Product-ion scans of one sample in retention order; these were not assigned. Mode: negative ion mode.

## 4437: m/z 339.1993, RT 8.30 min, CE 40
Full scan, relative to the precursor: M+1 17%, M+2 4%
# Top
202.079; 203.087
# High
201.072; 339.200
# Mid
183.013
# Low
202.977

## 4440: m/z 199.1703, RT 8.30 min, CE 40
# Top
79.077; 156.920; 179.937; 199.173

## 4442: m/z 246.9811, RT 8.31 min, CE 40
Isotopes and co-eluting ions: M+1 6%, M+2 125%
# Top
202.079; 203.087
# High
59.014; 201.072
# Mid
141.018

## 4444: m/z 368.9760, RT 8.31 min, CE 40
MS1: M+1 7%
# Top
202.079; 203.087
# High
201.072
# Mid
59.014; 202.056; 204.970
# Low
61.988

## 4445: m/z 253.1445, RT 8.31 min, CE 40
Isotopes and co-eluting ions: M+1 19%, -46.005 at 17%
# Top
202.079; 203.087
# High
201.072
# Low
219.083

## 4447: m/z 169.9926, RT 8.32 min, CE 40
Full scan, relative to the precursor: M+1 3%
# Top
70.487; 76.617; 77.576

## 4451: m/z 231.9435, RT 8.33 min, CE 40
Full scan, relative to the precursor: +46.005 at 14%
# Top
202.079; 203.087
# High
61.988; 201.071
# Low
146.966; 203.124

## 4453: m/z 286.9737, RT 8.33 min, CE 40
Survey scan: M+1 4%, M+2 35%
# Top
202.079; 203.087
# High
201.071
# Mid
59.014
# Low
202.978; 204.970

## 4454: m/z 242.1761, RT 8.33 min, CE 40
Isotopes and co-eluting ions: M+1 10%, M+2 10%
# Top
202.079; 203.087
# High
201.071
# Low
59.894; 108.049; 210.966; 219.083; 242.176

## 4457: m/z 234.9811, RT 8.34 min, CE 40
# Top
202.079; 203.087
# High
201.071
# Mid
59.014; 168.989

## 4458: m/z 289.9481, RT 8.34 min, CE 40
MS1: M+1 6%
# Top
202.079; 203.087
# High
201.072
# Mid
61.988; 202.103
# Low
207.198

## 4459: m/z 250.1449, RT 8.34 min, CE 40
# Top
202.079; 203.087
# High
201.072
# Mid
61.989; 250.146

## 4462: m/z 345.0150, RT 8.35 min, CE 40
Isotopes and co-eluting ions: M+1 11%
# Top
202.079; 203.087
# High
59.014; 141.017; 201.071
# Low
201.035; 219.079; 246.982

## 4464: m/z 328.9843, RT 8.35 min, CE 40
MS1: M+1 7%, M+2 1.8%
# Top
202.079; 203.087
# High
59.014; 201.072
# Mid
141.017; 246.982

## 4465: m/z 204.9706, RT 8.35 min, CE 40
# Top
202.079; 203.087
# High
201.072
# Mid
59.014; 61.988
# Low
202.978

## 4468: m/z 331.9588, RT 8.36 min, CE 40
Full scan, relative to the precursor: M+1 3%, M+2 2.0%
# Top
61.988; 202.079; 203.087
# High
201.071
# Mid
143.991; 249.956
# Low
114.880; 301.858

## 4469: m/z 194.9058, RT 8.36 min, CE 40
# Top
53.870; 57.540; 113.819; 116.491; 128.525; 158.485; 177.896; 182.928

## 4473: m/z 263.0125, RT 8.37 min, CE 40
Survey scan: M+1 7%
# Top
202.079; 203.087
# High
59.014; 201.072
# Mid
141.017

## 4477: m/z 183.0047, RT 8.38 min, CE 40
# Top
183.005
# High
50.522; 53.500; 78.285; 78.683; 109.018; 151.561; 176.630

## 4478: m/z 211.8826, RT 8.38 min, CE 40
# Top
202.079; 203.087
# High
201.071
# Mid
63.963; 64.970; 126.905
# Low
92.050; 141.002; 148.112; 202.977

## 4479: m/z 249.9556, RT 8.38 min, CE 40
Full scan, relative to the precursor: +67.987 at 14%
# Top
202.079; 203.087
# High
201.072
# Mid
61.988
# Low
203.051

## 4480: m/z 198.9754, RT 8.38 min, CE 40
# Top
53.831; 58.010; 80.383; 137.358; 140.618

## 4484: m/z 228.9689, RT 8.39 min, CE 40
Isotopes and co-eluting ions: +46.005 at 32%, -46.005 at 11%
# Top
202.079; 203.087
# High
201.071
# Mid
61.989
# Low
136.935

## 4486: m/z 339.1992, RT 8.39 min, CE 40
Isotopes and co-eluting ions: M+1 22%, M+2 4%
# Top
202.079; 203.087
# High
201.071; 339.199
# Mid
183.012

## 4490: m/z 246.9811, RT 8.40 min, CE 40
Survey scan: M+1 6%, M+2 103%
# Top
202.079; 203.087
# High
59.014; 201.072
# Mid
141.017

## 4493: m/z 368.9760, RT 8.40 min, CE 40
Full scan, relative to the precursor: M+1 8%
# Top
202.079; 203.087
# High
201.072
# Mid
59.014; 204.971
# Low
59.011; 61.988; 146.966; 202.977; 286.974

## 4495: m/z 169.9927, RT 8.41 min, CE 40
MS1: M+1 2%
# Top
61.993; 98.947; 103.123; 115.969

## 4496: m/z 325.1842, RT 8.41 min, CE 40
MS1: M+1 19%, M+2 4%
# Top
202.079; 203.087
# High
201.072; 325.184
# Mid
183.012; 201.093
# Low
91.979; 171.912; 219.082

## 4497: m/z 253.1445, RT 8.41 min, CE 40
# Top
202.079; 203.087
# High
201.072
# Low
151.848; 202.977; 203.050; 209.156

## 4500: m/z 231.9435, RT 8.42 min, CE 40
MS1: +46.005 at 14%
# Top
202.079; 203.087
# High
61.988; 201.071
# Mid
146.966

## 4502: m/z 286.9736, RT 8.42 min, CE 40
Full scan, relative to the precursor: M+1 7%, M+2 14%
# Top
202.079; 203.087
# High
201.071
# Mid
59.014
# Low
203.051; 204.971

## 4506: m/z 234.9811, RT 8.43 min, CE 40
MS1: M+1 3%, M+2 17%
# Top
202.079; 203.087
# High
201.071
# Mid
59.014; 168.989
# Low
234.982

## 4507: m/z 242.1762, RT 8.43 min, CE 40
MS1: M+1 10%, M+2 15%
# Top
202.079; 203.087
# High
201.072
# Mid
242.178
# Low
61.989; 67.912; 203.052

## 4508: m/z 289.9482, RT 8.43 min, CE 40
# Top
202.079; 203.087
# High
201.072
# Mid
61.988; 202.103
# Low
219.081

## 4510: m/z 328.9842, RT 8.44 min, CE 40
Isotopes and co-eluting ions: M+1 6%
# Top
202.079; 203.087
# High
59.014; 201.072
# Mid
141.017; 202.103; 246.981
# Low
202.977

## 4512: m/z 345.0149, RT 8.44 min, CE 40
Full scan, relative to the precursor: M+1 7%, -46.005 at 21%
# Top
202.079; 203.087
# High
59.014; 201.072
# Mid
141.017

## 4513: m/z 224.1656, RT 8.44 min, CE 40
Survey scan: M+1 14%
# Top
202.079; 203.087
# High
201.072
# Mid
224.167
# Low
59.014

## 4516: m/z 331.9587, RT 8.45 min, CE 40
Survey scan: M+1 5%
# Top
61.988; 202.079; 203.087
# High
201.072
# Mid
143.992; 202.056

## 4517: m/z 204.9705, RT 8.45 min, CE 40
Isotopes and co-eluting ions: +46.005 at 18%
# Top
202.079; 203.087
# High
201.072
# Mid
59.014; 61.989

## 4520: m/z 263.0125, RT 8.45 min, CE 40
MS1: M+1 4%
# Top
202.079; 203.087
# High
201.072
# Mid
59.014
# Low
141.018

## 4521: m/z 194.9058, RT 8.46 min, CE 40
# Top
62.461; 84.241; 103.210; 177.895
# High
59.123

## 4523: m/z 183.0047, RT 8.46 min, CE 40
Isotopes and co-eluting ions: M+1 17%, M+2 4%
# Top
183.004
# High
51.835; 54.946; 60.710; 71.389; 72.181; 80.258; 81.655; 110.525; 117.246

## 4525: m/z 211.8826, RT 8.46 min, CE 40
# Top
202.079; 203.087
# High
201.071
# Mid
63.962; 64.970; 126.905

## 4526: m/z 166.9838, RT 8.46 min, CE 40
# Top
64.493; 95.850; 148.973; 150.458; 166.984

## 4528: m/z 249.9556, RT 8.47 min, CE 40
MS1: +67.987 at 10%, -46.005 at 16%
# Top
202.079; 203.087
# High
201.072
# Mid
61.989
# Low
202.978

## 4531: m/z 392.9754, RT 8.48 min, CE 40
# Top
202.079; 203.087
# High
201.072
# Mid
61.989; 146.966
# Low
262.007; 392.974

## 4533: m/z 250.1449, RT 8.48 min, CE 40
# Top
202.079; 203.087
# High
201.072
# Mid
61.989; 250.146
# Low
58.052

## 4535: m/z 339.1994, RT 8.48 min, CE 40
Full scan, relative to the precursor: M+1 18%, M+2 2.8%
# Top
202.079; 203.087
# High
201.073; 339.200
# Mid
183.013
# Low
202.980; 232.906

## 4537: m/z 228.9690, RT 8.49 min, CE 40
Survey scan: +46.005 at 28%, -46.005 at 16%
# Top
202.079; 203.087
# High
201.072
# Mid
61.988
# Low
202.980

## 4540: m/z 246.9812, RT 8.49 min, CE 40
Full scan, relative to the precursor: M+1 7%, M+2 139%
# Top
202.079; 203.087
# High
59.014; 201.071
# Mid
141.017
# Low
104.977; 154.015; 202.042

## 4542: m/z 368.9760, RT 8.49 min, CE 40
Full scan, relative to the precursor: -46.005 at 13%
# Top
202.079; 203.087
# High
201.072
# Mid
59.014; 61.988; 204.972

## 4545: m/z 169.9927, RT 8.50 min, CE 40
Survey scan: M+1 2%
# Top
59.912

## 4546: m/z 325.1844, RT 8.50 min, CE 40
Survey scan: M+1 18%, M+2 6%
# Top
202.079; 203.087
# High
201.072; 325.185
# Mid
183.012
# Low
217.837

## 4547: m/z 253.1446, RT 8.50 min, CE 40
# Top
202.079; 203.087
# High
201.071
# Low
209.154

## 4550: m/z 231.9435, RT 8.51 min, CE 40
# Top
202.079; 203.087
# High
61.988; 201.072
# Mid
146.967

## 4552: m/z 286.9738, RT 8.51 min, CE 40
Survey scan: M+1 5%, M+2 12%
# Top
202.079; 203.087
# High
201.072
# Mid
59.014; 204.971
# Low
61.989; 217.986

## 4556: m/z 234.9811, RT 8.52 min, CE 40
# Top
202.079; 203.087
# High
201.071
# Mid
59.014; 168.990; 234.982

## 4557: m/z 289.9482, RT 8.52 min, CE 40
# Top
202.079; 203.087
# High
201.072
# Mid
61.988
# Low
103.919; 141.835; 213.014

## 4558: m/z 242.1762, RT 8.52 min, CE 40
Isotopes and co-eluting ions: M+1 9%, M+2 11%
# Top
202.079; 203.087
# High
201.071
# Low
173.135; 242.174

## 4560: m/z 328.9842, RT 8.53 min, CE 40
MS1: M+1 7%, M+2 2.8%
# Top
202.079; 203.087
# High
59.014; 141.017; 201.072
# Mid
246.981

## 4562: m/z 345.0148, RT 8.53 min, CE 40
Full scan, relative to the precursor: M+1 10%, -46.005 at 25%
# Top
202.079; 203.087
# High
201.072
# Mid
59.014; 141.017
# Low
203.052; 203.061

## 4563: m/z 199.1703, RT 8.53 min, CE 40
# Top
51.008; 54.139; 57.501; 62.564; 63.523; 65.645; 80.721; 102.569; 167.182; 199.170

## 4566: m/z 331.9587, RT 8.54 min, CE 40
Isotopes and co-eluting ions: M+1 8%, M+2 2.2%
# Top
61.988; 202.079; 203.087
# High
201.072
# Mid
143.991; 202.056
# Low
249.956

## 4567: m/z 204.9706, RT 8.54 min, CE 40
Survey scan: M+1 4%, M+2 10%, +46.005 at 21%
# Top
202.079; 203.087
# High
201.072
# Mid
59.014; 61.989; 202.978

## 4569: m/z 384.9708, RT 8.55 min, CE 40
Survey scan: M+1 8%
# Top
202.079; 203.087
# High
201.072
# Low
202.979

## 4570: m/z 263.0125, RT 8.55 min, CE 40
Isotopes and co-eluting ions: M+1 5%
# Top
202.079; 203.087
# High
59.014; 201.071
# Mid
141.017; 202.056
# Low
202.978

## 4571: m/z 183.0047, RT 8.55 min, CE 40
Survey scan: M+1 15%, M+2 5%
# Top
183.005
# High
80.885; 103.043

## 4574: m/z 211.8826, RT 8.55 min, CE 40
# Top
202.079; 203.087
# High
201.072
# Mid
63.963; 64.970; 126.905; 141.002

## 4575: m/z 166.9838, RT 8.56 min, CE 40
# Top
71.676; 72.580; 87.341; 89.597; 101.723; 124.007; 127.713; 166.983

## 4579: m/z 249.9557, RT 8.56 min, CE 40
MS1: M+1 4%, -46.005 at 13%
# Top
202.079; 203.087
# High
201.071
# Mid
61.989
# Low
202.978; 203.052; 207.937

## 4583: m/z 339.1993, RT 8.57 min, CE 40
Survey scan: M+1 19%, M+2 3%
# Top
202.079; 203.087
# High
201.072; 339.199
# Mid
183.012

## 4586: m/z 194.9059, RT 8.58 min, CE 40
# Top
79.320; 102.274

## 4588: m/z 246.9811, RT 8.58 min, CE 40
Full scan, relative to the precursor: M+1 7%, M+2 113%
# Top
202.079; 203.087
# High
59.014; 201.072
# Mid
141.017

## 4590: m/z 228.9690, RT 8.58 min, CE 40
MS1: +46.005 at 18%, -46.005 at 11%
# Top
202.079; 203.087
# High
201.071
# Mid
61.989
# Low
202.978; 203.051

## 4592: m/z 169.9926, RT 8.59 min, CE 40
# Top
55.558; 85.956

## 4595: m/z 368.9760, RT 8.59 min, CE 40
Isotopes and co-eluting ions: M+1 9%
# Top
202.079; 203.087
# High
201.072
# Mid
59.014; 61.989; 204.972

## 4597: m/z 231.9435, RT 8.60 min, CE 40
# Top
202.079; 203.087
# High
61.988; 201.071
# Mid
146.966
# Low
61.992; 202.979

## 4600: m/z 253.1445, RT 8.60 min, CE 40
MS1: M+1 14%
# Top
202.079; 203.087
# High
201.071

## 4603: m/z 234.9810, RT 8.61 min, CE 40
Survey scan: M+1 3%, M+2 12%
# Top
202.079; 203.087
# High
201.071
# Mid
59.014; 168.990; 234.982
# Low
202.103; 203.051

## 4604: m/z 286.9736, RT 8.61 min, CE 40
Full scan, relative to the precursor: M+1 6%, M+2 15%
# Top
202.079; 203.087
# High
201.071
# Mid
59.014; 204.971
# Low
61.988

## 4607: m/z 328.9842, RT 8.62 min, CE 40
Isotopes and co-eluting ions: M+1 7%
# Top
202.079; 203.087
# High
59.014; 201.071
# Mid
141.017; 246.981
# Low
164.976; 202.979

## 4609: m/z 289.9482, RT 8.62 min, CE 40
# Top
202.079; 203.087
# High
201.071
# Mid
61.988
# Low
202.978

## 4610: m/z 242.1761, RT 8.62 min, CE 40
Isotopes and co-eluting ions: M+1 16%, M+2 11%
# Top
202.079; 203.087
# High
201.071
# Mid
242.176
# Low
61.988; 83.973; 105.949

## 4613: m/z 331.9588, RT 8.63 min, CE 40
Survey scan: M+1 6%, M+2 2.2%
# Top
61.988; 202.079; 203.087
# High
201.072
# Mid
143.992; 249.957

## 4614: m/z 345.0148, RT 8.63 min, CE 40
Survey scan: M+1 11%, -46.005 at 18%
# Top
202.079; 203.087
# High
201.072
# Mid
59.014; 141.017
# Low
203.052; 307.275

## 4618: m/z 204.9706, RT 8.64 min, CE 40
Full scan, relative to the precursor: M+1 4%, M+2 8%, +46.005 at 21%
# Top
202.079; 203.087
# High
201.072
# Mid
59.014; 61.988
# Low
201.889; 203.052

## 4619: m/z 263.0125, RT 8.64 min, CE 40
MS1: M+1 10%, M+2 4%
# Top
202.079; 203.087
# High
201.072
# Mid
59.014; 202.055
# Low
75.080; 120.007; 136.891; 141.017; 245.178

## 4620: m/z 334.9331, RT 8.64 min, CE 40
# Top
202.079; 203.087
# High
61.988; 201.071
# Mid
146.966
# Low
303.877

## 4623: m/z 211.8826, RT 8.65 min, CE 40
# Top
202.079; 203.087
# High
201.072
# Mid
63.963; 64.970; 126.905; 141.001; 148.113
# Low
203.053

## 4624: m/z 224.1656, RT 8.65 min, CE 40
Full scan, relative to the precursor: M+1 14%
# Top
202.079; 203.087
# High
201.072
# Mid
224.166

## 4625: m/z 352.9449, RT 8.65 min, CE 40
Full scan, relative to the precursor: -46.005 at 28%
# Top
202.079; 203.087
# High
201.071
# Low
188.942; 203.051

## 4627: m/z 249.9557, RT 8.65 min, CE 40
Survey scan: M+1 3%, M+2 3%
# Top
202.079; 203.087
# High
201.071
# Mid
61.989
# Low
218.080

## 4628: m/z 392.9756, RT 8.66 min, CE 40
# Top
202.079; 203.087
# High
201.072
# Mid
61.989; 146.967; 392.979
# Low
202.979; 203.053; 371.232

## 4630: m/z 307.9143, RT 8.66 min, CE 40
# Top
202.079; 203.087
# High
61.988; 201.071
# Mid
119.947
# Low
58.907; 86.983

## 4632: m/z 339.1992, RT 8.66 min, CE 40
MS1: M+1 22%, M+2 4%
# Top
202.079; 203.087
# High
201.071; 339.200
# Mid
183.012; 202.056
# Low
139.080; 269.165

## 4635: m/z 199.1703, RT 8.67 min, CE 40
# Top
199.170
# High
70.538; 85.458; 96.440; 96.763; 125.353; 145.603; 156.243

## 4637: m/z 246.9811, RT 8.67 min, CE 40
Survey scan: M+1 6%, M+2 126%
# Top
202.079; 203.087
# High
59.014; 201.072
# Mid
141.017
# Low
57.889; 137.170

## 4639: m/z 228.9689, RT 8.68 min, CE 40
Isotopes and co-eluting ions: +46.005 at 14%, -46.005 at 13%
# Top
202.079; 203.087
# High
201.071
# Mid
61.989
# Low
69.952

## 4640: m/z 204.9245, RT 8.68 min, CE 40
# Top
202.079; 203.087
# High
201.071
# Mid
59.014; 61.988
# Low
119.947

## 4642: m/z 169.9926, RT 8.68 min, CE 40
# Top
54.549; 63.996; 71.611; 91.569; 92.755; 97.963; 169.993

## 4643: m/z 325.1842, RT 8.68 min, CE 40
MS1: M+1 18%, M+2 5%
# Top
202.079; 203.087
# High
201.071; 325.185
# Mid
183.012

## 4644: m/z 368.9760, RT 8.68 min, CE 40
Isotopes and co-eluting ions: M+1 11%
# Top
202.079; 203.087
# High
201.071
# Mid
59.014; 204.971
# Low
61.988

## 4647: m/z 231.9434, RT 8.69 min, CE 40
# Top
202.079; 203.087
# High
61.988; 201.072
# Mid
146.966

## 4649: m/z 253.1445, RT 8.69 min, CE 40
# Top
202.079; 203.087
# High
201.072
# Low
116.095

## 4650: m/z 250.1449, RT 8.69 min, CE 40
# Top
202.079; 203.087
# High
201.072
# Mid
61.989; 250.145
# Low
203.051

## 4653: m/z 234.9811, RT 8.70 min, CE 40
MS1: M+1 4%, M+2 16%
# Top
202.079; 203.087
# High
201.072
# Mid
59.014; 168.990; 234.981
# Low
71.083; 152.963

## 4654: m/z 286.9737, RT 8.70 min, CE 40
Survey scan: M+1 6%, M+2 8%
# Top
202.079; 203.087
# High
201.071
# Mid
59.014; 204.970
# Low
202.979; 262.857

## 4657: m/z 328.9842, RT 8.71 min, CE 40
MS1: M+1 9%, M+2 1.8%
# Top
202.079; 203.087
# High
59.014; 201.071
# Mid
141.017; 246.982

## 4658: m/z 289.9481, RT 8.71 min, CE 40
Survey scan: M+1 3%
# Top
202.079; 203.087
# High
61.988; 201.072
# Low
261.153

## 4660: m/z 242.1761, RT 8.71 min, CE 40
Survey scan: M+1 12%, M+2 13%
# Top
202.079; 203.087
# High
201.071
# Mid
242.177
# Low
61.988

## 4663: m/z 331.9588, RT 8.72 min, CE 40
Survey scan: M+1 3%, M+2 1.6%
# Top
61.988; 202.079; 203.087
# High
201.072
# Mid
143.991; 249.957
# Low
97.891

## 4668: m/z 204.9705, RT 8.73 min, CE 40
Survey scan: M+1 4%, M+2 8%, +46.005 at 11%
# Top
202.079; 203.087
# High
201.072
# Mid
59.014; 61.989
# Low
146.965; 203.052

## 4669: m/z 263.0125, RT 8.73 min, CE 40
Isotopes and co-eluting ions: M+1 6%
# Top
202.079; 203.087
# High
201.072
# Mid
59.014; 141.017
# Low
202.057; 203.049; 219.081

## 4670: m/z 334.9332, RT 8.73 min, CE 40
# Top
202.079; 203.087
# High
61.988; 201.072
# Mid
146.966; 202.103
# Low
127.929

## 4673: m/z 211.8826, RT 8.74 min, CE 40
# Top
202.079; 203.087
# High
126.905; 201.071
# Mid
63.963; 64.970; 202.055
# Low
136.042; 141.002; 148.113

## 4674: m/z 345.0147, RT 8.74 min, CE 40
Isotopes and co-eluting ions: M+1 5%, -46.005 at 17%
# Top
202.079; 203.087
# High
201.072
# Mid
59.014; 141.017
# Low
235.102; 274.727

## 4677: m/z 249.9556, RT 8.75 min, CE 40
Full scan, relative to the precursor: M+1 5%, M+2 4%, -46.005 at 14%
# Top
202.079; 203.087
# High
201.071
# Mid
61.988
# Low
225.017

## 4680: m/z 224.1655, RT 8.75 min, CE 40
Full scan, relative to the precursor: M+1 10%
# Top
202.079; 203.087
# High
201.071
# Mid
224.165
# Low
61.988; 203.049

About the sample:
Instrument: Thermo Orbitrap Exploris 120
Run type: pooled QC
Method: QC scan range m/z 150-400
This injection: chromatography: HILIC; Atlantis Premier BEH Z-HILIC Column (2.1 × 100 mm, 1.7 μm); material: Colon
Title: Untargeted metabolomics of the colon tissues from TIGARf/f mice and TIGARf/fVil1-Cre mice
Repository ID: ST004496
